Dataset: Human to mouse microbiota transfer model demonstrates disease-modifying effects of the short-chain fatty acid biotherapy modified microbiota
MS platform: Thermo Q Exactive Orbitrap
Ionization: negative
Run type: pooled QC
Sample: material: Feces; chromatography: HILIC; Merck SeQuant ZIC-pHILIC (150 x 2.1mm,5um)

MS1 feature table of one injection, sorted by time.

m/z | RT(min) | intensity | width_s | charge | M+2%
157.0503 | 14.87 | 7.5e4 | 32 | - | -
243.9841 | 14.87 | 7.4e4 | 10 | - | -
373.0397 | 14.87 | 7.3e4 | 13 | - | -
241.9601 | 14.87 | 6.9e4 | 9 | - | -
187.0609 | 14.87 | 6.4e4 | 18 | - | -
185.1051 | 14.87 | 6.3e4 | 18 | - | -
353.0263 | 14.89 | 3.3e5 | 11 | - | -
98.9734 | 14.89 | 1.9e5 | 7 | - | -
337.0469 | 14.89 | 1.2e5 | 6 | - | -
500.0802 | 14.89 | 1.1e5 | 6 | - | -
151.0206 | 14.89 | 9.8e4 | 17 | - | -
323.0973 | 14.89 | 7.1e4 | 7 | - | -
154.0517 | 14.89 | 6.7e4 | 12 | - | -
228.2048 | 14.89 | 6.6e4 | 10 | - | -
293.0988 | 14.90 | 2.0e5 | 8 | - | -
129.0192 | 14.90 | 1.6e5 | 17 | - | -
182.0224 | 14.90 | 1.6e5 | 10 | - | -
528.0767 | 14.90 | 1.4e5 | 10 | - | -
325.9338 | 14.90 | 1.1e5 | 9 | - | -
129.0556 | 14.90 | 8.9e4 | 40 | - | -
159.0662 | 14.90 | 6.5e4 | 28 | - | -
331.0446 | 14.92 | 3.0e5 | 10 | - | -
226.0180 | 14.92 | 1.9e5 | 12 | - | -
101.0242 | 14.92 | 1.6e5 | 17 | - | -
323.0351 | 14.92 | 1.6e5 | 14 | - | -
417.0028 | 14.92 | 1.5e5 | 10 | - | -
267.9749 | 14.92 | 1.0e5 | 12 | - | -
307.9673 | 14.92 | 9.6e4 | 15 | - | -
284.2674 | 14.92 | 7.5e4 | 59 | - | -
173.0817 | 14.92 | 7.4e4 | 31 | - | -
230.0281 | 14.92 | 7.2e4 | 15 | - | -
308.1230 | 14.92 | 7.1e4 | 5 | - | -
544.0448 | 14.92 | 7.0e4 | 11 | - | -
221.0818 | 14.92 | 6.5e4 | 43 | - | -
306.0576 | 14.92 | 6.4e4 | 31 | - | -
697.1059 | 14.92 | 6.4e4 | 8 | - | -
233.1542 | 14.92 | 5.6e4 | 39 | - | -
413.2148 | 14.93 | 9.5e4 | 18 | - | -
558.0632 | 14.93 | 8.4e4 | 17 | - | -
375.0174 | 14.93 | 7.9e4 | 8 | - | -
